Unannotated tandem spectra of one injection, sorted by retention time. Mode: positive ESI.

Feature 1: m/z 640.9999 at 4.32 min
strong (>30%): 603.0205 602.0215
medium (5-30%): 604.0129 601.9583 505.1680 484.1424 483.1052 481.0767 413.0781 352.1100 341.1475 323.2178 316.6646 252.1461 210.1085 204.1393 167.0688 136.0377

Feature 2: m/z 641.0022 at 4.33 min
strong (>30%): 602.0211
medium (5-30%): 622.0234 562.0120 538.9607 501.9900 441.3083 412.0023 403.1381 371.1716 327.1161 309.9953 307.1661 300.1492 281.9752 269.0695 267.0644 226.0826 137.0944

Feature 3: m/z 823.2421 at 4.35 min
strong (>30%): 202.2158 184.2052
medium (5-30%): 778.5045 661.0363 644.0054 643.0756 642.3571 638.2443 622.8137 622.0317 461.2358 416.1734 387.1311 374.1975 204.2208 204.1165 186.1017 185.2088

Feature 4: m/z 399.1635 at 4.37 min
strong (>30%): 399.1609 295.1186 213.0731 209.0793 195.0619
medium (5-30%): 354.1877 299.1023 296.1075 275.1221 228.1348 215.0641 214.0433 211.0920 196.0641 173.1262 172.0900 158.0685 105.0690

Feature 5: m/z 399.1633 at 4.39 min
strong (>30%): 399.1591 295.1127 209.0792 195.0596
medium (5-30%): 394.0710 316.9832 299.1075 296.1280 262.8957 255.0087 221.0318 214.0767 213.0688 207.9595 193.1233 172.0616 145.1045 127.0522

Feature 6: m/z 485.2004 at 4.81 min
strong (>30%): 485.1941 385.1400 381.1491 299.1083 295.1124 213.0735 195.0616
medium (5-30%): 387.1617 382.1494 296.1214 282.1071 281.0966 247.0312 214.0706 209.0814
weak (<5%): 300.0964 187.0210 129.0719

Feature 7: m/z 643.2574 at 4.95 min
strong (>30%): 643.2590 385.1456 281.0957
medium (5-30%): 602.0300 557.2147 540.2302 539.2204 473.1125 471.1798 453.1699 387.2047 386.1495 367.1352 328.1648 321.1253 299.1085 195.0676 95.0900

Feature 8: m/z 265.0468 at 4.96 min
strong (>30%): 180.0471 137.0053
medium (5-30%): 192.0269 190.0298 181.0513 180.0260 179.0425 178.0314 146.0034 145.0492 130.9847 124.9915 120.0446 113.0375 112.0234 101.0204 100.0248 99.0109

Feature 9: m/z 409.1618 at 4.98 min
strong (>30%): 407.2469 406.2857 314.8586 279.1317 254.0440 253.0982 237.1773 229.1592 221.1192 215.0477 213.1714 193.0963 188.0644 179.9974 169.1027 141.0412 119.0851 117.0644

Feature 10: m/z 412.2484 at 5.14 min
strong (>30%): 271.2261
medium (5-30%): 317.2418 274.0519 257.1017 241.2410 235.0489 207.1187 197.9813 191.1763 159.1145 146.1005 145.1008 131.0827 123.1203 113.0578 110.9729 109.1245 97.0619

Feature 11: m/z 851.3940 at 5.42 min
strong (>30%): 438.1968 437.1955
medium (5-30%): 439.1872
weak (<5%): 630.8608 604.1810 509.0639 438.1390 436.1730 433.2569 432.2587 373.1581 325.2355 283.1740 277.0868 242.0851 209.1056 178.1028 119.0844

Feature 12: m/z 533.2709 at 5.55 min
strong (>30%): 533.2728
medium (5-30%): 504.2077 473.2602 449.0386 439.1788 388.3187 365.1622 347.2029 268.0368 201.0890 185.1256 185.0782 185.0438 157.0061 155.0732 142.0779 140.0619 121.0980

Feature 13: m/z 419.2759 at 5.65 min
strong (>30%): 419.2747
medium (5-30%): 417.2631 417.2170 345.2566 331.1335 295.0890 291.1308 281.1180 256.8725 239.0865 223.1304 220.9319 208.0868 167.0805 138.0630 136.0399 133.0658 115.0441

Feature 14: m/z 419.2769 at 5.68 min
strong (>30%): 419.2752
medium (5-30%): 373.2073 333.1721 323.1414 319.1784 289.0818 286.2085 283.1098 265.0838 233.0470 215.0451 184.0809 182.0161 176.1096 173.0525 166.0986 151.0209 109.1030

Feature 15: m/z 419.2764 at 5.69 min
strong (>30%): 419.2774
medium (5-30%): 417.2888 417.2539 401.1981 400.1907 388.3137 287.1617 281.1133 219.1023 217.0819 187.1510 180.0983 179.0708 145.0360 133.0954 133.0590 131.0748 109.0654

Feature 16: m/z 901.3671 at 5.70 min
strong (>30%): 901.3746
medium (5-30%): 840.4488 710.3979 567.2762 557.2308 539.2123 534.1522 505.2527 504.2976 472.2220 471.1716 422.2213 382.2145 367.1298 281.0977 253.1458 191.1313 153.0533

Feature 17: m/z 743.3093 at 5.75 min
strong (>30%): 743.3181 381.1489 349.2033
medium (5-30%): 640.2639 639.2576 601.1552 557.2271 471.1869 467.1932 453.1688 419.2749 417.2588 387.2531 385.1331 383.2179 367.1333 299.1164 295.1260

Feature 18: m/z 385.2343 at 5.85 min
strong (>30%): 385.2350
medium (5-30%): 383.2217 383.1787 298.2358 297.1988 263.1393 253.1606 211.1656 195.0370 193.1264 191.1445 179.1470 177.0881 163.1094 159.0820 135.1243 130.0795 127.0189

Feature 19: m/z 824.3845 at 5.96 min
strong (>30%): 155.0687
medium (5-30%): 725.3019 471.2034 467.1848 459.2626 432.2010 405.2856 381.1467 345.1464 328.1442 327.1468 291.1443 281.1031 259.1070 242.1054 241.1028 187.0883 173.0817

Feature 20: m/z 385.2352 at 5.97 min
strong (>30%): 385.2376
medium (5-30%): 383.1601 361.2103 345.1546 297.2591 273.1257 230.0661 207.1009 207.0661 201.9615 201.1642 197.0779 187.1531 183.0756 155.0401 149.0770 133.0924 110.1041

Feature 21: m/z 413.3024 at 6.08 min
strong (>30%): 145.0609
medium (5-30%): 377.2564 238.2128 233.1940 224.1582 205.0999 201.0987 189.1181 181.1031 175.1109 169.0560 166.0852 135.0841 127.1229 120.0898 119.0872 116.0377 110.1014

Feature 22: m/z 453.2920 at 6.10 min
strong (>30%): 366.2548
medium (5-30%): 451.2693 435.2888 423.2640 409.3043 367.2702 364.6945 347.1179 232.0318 231.0382 227.0804 211.1549 205.0576 197.0946 187.1096 165.0532 135.0684 126.0206

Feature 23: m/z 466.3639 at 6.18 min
strong (>30%): 168.0786
medium (5-30%): 466.3629 449.3572 448.3542 169.0757 150.0678
weak (<5%): 464.3387 401.1790 383.1783 377.1444 296.3024 280.0839 255.0887 255.0360 242.9810 168.0463 121.0993 98.9915

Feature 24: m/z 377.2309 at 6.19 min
strong (>30%): 375.1645 331.1906 317.2378 301.1296 247.1611 221.1361 219.2137 203.1791 180.9595 177.1162 168.0999 160.9494 133.0948 131.0782 129.0757 99.0833 95.0864 95.0498

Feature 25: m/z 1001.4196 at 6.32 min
strong (>30%): 1001.4199
medium (5-30%): 643.2551 639.2629 553.2220 467.1897 367.1410
weak (<5%): 898.3765 812.3407 811.3430 730.3051 729.3124 725.3058 640.2628 557.2230 471.1840 453.1777 381.1584 155.0710

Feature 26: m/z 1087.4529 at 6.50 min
strong (>30%): 745.4573 744.4504 726.4785 725.4796 640.2598 639.2488 557.2115 553.8455 553.2163 499.2641 467.1799 401.1984 389.2404 388.2434 385.1952 384.1831 383.1572 155.0717

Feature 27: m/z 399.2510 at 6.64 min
strong (>30%): 399.2461
medium (5-30%): 339.3339 303.2671 298.1937 274.6950 222.1575 213.0544 203.1393 199.0284 181.1211 169.0143 167.1501 163.1500 157.1559 147.1150 138.0629 121.0619 115.9625

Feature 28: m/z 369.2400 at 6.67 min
strong (>30%): 353.2373 303.2652 293.1944 251.2126 249.1870 239.1793 234.1839 225.0818 223.1765 221.1161 203.0741 171.1245 155.0163 153.1282 133.1009 119.0836 109.0999 95.0873

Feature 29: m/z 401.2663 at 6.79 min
strong (>30%): 399.2616 343.2819 323.1373 315.1768 288.1188 261.1471 235.0749 225.1637 203.0132 191.1073 187.1472 185.0834 161.0394 145.1005 95.0969
medium (5-30%): 399.1701 235.1094 169.1062

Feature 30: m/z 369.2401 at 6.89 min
strong (>30%): 369.2440
medium (5-30%): 350.2742 325.3315 324.3256 309.1717 245.9384 230.2028 200.9864 186.9703 173.0484 159.0346 158.1035 150.1316 145.0657 131.0919 125.0569 123.1171 95.1059

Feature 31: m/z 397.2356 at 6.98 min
strong (>30%): 397.2393 249.1720 149.0946
medium (5-30%): 311.1577 299.1580 291.2148 248.1542 246.2600 207.0204 191.1499 191.1165 185.1253 183.1257 181.0945 159.0939 143.0838 107.0843 95.0904

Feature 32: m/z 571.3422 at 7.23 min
strong (>30%): 300.1833 261.1604 251.1688 235.1519 222.1378 221.1324 211.1458 208.1253 207.1143 201.0966 195.1146 185.0971 180.0934 171.1116 171.0830 169.1010 121.1012 97.0648

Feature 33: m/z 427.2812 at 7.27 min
strong (>30%): 427.2815
medium (5-30%): 425.3264 425.2641 411.3641 393.3489 393.3134 285.1880 187.1454 187.1231 173.1365 159.1207 157.0994 145.0941 141.0678 133.1041 131.0867 109.1024 98.9856

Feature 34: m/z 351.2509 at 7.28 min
strong (>30%): 249.1451
medium (5-30%): 349.2700 307.1443 250.1445 235.2052 221.1223 180.1506 179.1400 177.1290 165.1236 137.0988 136.1206 123.0799 109.0639
weak (<5%): 281.1896 164.1579 131.0797 107.0862

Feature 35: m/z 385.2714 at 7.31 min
strong (>30%): 385.2752 147.1162
medium (5-30%): 278.2176 275.2076 234.2359 226.1674 219.1729 218.1332 215.1863 199.0074 177.1292 173.1593 173.1366 166.9944 161.1317 146.9869 143.0839 135.1199

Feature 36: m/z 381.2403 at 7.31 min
strong (>30%): 381.2395 173.1340 155.0088 107.0821 98.9839
medium (5-30%): 275.1996 195.1280 175.1422 171.1254 159.1158 157.0973 149.1380 149.1120 133.1003 131.0915 121.0958 120.0945 105.0825

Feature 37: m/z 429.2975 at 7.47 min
strong (>30%): 325.2203 263.1936 237.1583 222.1325 217.1589 211.1102 193.1057 191.0969 187.1423 184.1252 180.1005 178.0824 173.0934 155.0566 151.1427 149.1349 121.0940 119.0846

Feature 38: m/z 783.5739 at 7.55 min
strong (>30%): 403.2784 385.2707
medium (5-30%): 404.2818 386.2740
weak (<5%): 433.2791 427.2794 405.2811 401.2605 383.2567 376.2852 375.2842 184.0732

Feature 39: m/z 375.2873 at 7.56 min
strong (>30%): 375.2846
medium (5-30%): 331.3165 269.1867 237.1480 223.0401 213.0977 209.1326 194.1319 191.1452 174.1378 173.1324 167.0819 148.1758 144.0888 141.0432 131.0846 107.0768 95.0461

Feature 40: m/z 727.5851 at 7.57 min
strong (>30%): 383.2541 375.2844
medium (5-30%): 401.2598 398.2839 397.2645 384.2523 377.2958 376.2941 376.2232 375.2229 369.2298 221.1133
weak (<5%): 725.5443 711.4608 364.2813 359.2448 337.1751 184.0644

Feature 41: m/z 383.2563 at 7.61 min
strong (>30%): 381.2321 363.3086 255.2004 238.1580 221.0270 216.1886 195.1271 193.0991 187.1551 179.1444 175.1178 173.1292 170.1094 139.1113 133.0996 124.0874 118.0782 109.0988

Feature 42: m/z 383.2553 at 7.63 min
strong (>30%): 383.2542 149.0284
medium (5-30%): 257.2265 197.1828 191.1823 179.1091 172.1251 169.0973 149.1366 149.1245 143.0871 136.0824 133.1085 133.0905 123.0593 122.1029 119.0835 97.1036

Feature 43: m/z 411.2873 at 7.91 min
strong (>30%): 411.2915
medium (5-30%): 409.3203 392.3366 243.1734 235.1552 221.1260 206.1979 203.1819 197.1340 192.1415 191.1091 175.1507 173.0973 171.1215 164.1579 150.1336 147.1195 95.0872

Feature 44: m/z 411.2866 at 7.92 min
strong (>30%): 411.2858
medium (5-30%): 392.3334 354.3234 349.2744 339.2620 243.1696 237.1671 223.1504 197.1384 191.1097 169.0964 156.1447 155.0598 136.1185 131.0855 119.0844 117.0978 112.9981

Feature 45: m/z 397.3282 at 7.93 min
strong (>30%): 397.3249
medium (5-30%): 191.1129
weak (<5%): 381.3163 318.1560 287.2092 215.1643 203.1359 197.1309 187.1484 175.1202 173.1361 169.0992 163.1100 157.0989 147.1165 133.1017 119.0884 109.1059

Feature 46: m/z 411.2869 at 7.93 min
strong (>30%): 411.2826
medium (5-30%): 392.3293 305.1274 286.2181 270.2334 251.1879 237.1087 221.2188 211.1470 199.1516 183.1189 181.1058 157.1017 149.1367 145.1007 117.0756 112.9981 95.0855

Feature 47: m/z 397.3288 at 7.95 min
strong (>30%): 397.3297
medium (5-30%): 323.2770 301.2644 185.1306 185.0928 173.1252 159.1189 123.1180 108.0923 107.0914
weak (<5%): 381.3234 331.2535 269.1948 189.1225 172.0877 157.0989 135.0762 133.1026

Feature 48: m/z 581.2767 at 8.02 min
strong (>30%): 581.2766 531.2402 503.2419
medium (5-30%): 563.2643 553.2885 532.2371 521.2521 505.2412 504.2509 290.2463 275.1796 249.1643 223.1528 207.1178 194.1644 193.1575 169.1066 155.0799

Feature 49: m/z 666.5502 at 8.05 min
strong (>30%): 622.0314
medium (5-30%): 550.2711 387.2622 352.2943 347.2502 267.2429 221.1247 189.1596 180.1163 177.1308 177.0880 166.1038 162.0220 146.0674 145.1225 132.0954 125.0959 109.0973

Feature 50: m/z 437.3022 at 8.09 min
strong (>30%): 169.0257 112.9993
weak (<5%): 435.3022 434.3054 361.3099 340.2885 291.1881 283.2047 171.0323 159.1206 147.0838 139.0135 135.1207 131.0806 128.0576 107.0885 106.0690 105.0377

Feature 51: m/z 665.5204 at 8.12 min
strong (>30%): 495.4944 494.4936
medium (5-30%): 622.0315 496.5019
weak (<5%): 504.2467 497.2728 477.4877 476.4872 379.2260 270.2853 266.2516 252.2777 242.2457 193.1616 184.0784 166.1582 161.0985 155.0198

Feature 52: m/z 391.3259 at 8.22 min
strong (>30%): 157.1019
medium (5-30%): 253.1872 247.2058 239.1766 225.0420 183.1172 175.1440 175.1112 173.1287 161.1302 159.1162 149.0239 148.1225 135.1186 129.0756 127.0265 121.1008 109.1029

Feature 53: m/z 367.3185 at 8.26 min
strong (>30%): 367.3175
medium (5-30%): 365.2849 349.2882 297.1269 250.1401 171.1199 165.1217 157.1001 149.0251
weak (<5%): 363.2403 299.0641 268.0570 183.1871

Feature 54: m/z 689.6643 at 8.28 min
strong (>30%): 345.3347
medium (5-30%): 687.4642 349.2687 347.3482 346.3390 327.3291 211.2384 113.1311 97.1023
weak (<5%): 260.2372 253.2910 227.1082 183.2093 169.1935 155.1746 133.1001 127.1474 111.1207

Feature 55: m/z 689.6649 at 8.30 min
strong (>30%): 687.5256 687.4773 349.2745 345.3363 321.2411 293.2173
medium (5-30%): 686.5122 523.3140 463.3087 417.2677 371.2631 357.2011 346.3389 327.3272 169.1975 141.1651 110.0656 107.1023

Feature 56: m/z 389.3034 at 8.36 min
strong (>30%): 163.1479 157.1013
medium (5-30%): 361.3062 252.1828 251.1835 237.1837 209.1418 205.1911 189.0054 184.1178 175.1513 164.2108 160.1214 157.0782 147.0775 135.0410 121.0871 111.1152

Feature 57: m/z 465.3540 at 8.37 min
strong (>30%): 465.3547
medium (5-30%): 463.3572 463.3181 294.3116 287.1939 279.2118 251.1689 225.1547 191.1076 184.0702 183.1221 181.1052 175.1451 171.1142 145.0896 137.1009 131.0899 121.1071

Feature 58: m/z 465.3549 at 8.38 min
strong (>30%): 465.3537
medium (5-30%): 463.3600 463.3422 385.8153 358.2014 312.1903 277.1458 223.0668 195.1179 195.0138 190.1131 187.1495 183.1129 178.0749 171.1141 141.0719 141.0573 131.0834

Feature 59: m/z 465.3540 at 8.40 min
strong (>30%): 465.3505
medium (5-30%): 463.3738 462.3460 370.2886 321.2498 270.8640 248.2366 242.9965 227.0396 203.1383 199.1072 195.1198 186.1870 163.1148 145.1027 133.0724 129.0732 128.0616

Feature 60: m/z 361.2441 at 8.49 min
strong (>30%): 361.2413
medium (5-30%): 359.2454 359.2220 359.1744 316.2530 307.2295 289.2476 242.1253 195.0605 189.1187 179.1338 171.1233 157.1001 131.0802 122.9778 117.0682 104.9667 97.1137

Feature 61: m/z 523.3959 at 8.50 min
strong (>30%): 523.3932 299.0591 281.0519 225.0424 223.0621 207.0320
medium (5-30%): 344.9741 301.0627 300.0656 283.0431 282.0539 227.0399 226.0435 224.0612 209.0288 208.0332 167.0547 149.0461

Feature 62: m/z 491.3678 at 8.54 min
strong (>30%): 489.3907 489.3386 489.2745 408.7819 361.1953 358.2792 339.1475 322.2929 285.2173 265.0515 221.0786 218.8694 203.1825 187.1173 171.9973 171.1174 164.0214 134.1685

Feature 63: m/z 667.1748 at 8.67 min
strong (>30%): 359.0279 355.0724 342.0190 341.0178 285.0109 239.0955 225.0442 149.0442
medium (5-30%): 622.0372 429.0896 361.0260 360.0299 356.0696 299.0629 267.0022 221.0857 167.0558 162.0208

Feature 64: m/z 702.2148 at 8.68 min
strong (>30%): 359.0277 356.0683 355.0680 299.0603 285.0103 281.0510 223.0633
medium (5-30%): 429.0863 371.0960 357.0645 341.0173 300.0598 297.0817 286.0094 266.9987 225.0449 224.0637 149.0443

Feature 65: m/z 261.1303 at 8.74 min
strong (>30%): 259.1234 206.1224 202.1310 182.1473 173.0928 167.0676 162.0638

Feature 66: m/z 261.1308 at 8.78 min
strong (>30%): 259.1746 245.1062 216.1247 190.0946 184.0983 183.1041 168.0838 167.0760 136.0962

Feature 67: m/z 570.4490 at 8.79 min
strong (>30%): 570.4440
medium (5-30%): 568.4422 507.2431 502.2264 486.7779 347.2525 243.9259 242.1326 221.1328 209.0249 194.0772 171.1197 157.1075 154.0864 148.1124 133.1032 119.0889 106.0834

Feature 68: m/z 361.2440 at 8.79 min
strong (>30%): 361.2429
medium (5-30%): 359.2346 341.2204 321.2620 212.1573 179.1461 147.0813 121.0977 105.9710
weak (<5%): 321.3095 296.0849 122.9827 104.9678

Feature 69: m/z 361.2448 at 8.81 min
strong (>30%): 361.2448 359.2350 179.1406 102.9517
medium (5-30%): 319.2157 307.2369 232.0927 217.1124 195.0617 171.0330 167.1460 137.1311 135.0779 122.9826 122.9670 119.0887 111.1199 111.0772

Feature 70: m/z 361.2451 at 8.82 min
strong (>30%): 361.2467
medium (5-30%): 359.2445 333.2523 295.2246 267.7898 261.1630 253.1993 203.8634 185.1287 179.1390 165.0901 149.1264 135.1192 105.9699 104.9672
weak (<5%): 207.1326

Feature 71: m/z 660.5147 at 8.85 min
strong (>30%): 660.5166
medium (5-30%): 657.4390 643.4969 630.5248 629.4875 628.5218 628.4703 600.4526 325.1448 313.2545 308.2605 289.1296 277.1350 267.0376 205.1999 141.0677 125.0981 117.0728

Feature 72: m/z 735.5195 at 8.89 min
strong (>30%): 735.5272 388.2473 387.2492 371.2567 369.2464 331.1876
medium (5-30%): 607.3079 535.4044 389.2604 370.2488 335.1808 332.1970 318.1719 317.1697 265.1721 231.1333 217.1222 126.0250

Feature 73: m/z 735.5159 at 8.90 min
strong (>30%): 387.2496 371.2566 369.2383 331.1924
medium (5-30%): 735.5128 717.5197 389.2652 388.2512 372.2626 370.2487 349.2698 347.2652 341.2459 332.1932 307.1523 277.1456 259.1695 217.1193

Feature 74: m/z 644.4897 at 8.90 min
strong (>30%): 518.4998 501.4789 500.4866 262.2543 140.0402
medium (5-30%): 625.5013 519.4940 502.4929 392.2401 357.0581 356.0761 355.0687 303.1620 299.0627 285.0069 280.2726 263.2721 171.0172

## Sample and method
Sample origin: Oculina patagonica
Acquired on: maXis
Method: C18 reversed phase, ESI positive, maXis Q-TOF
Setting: 28 °C
Material: coral tissue
Treatment: coral with the two vibrios in separate membranes
Dataset: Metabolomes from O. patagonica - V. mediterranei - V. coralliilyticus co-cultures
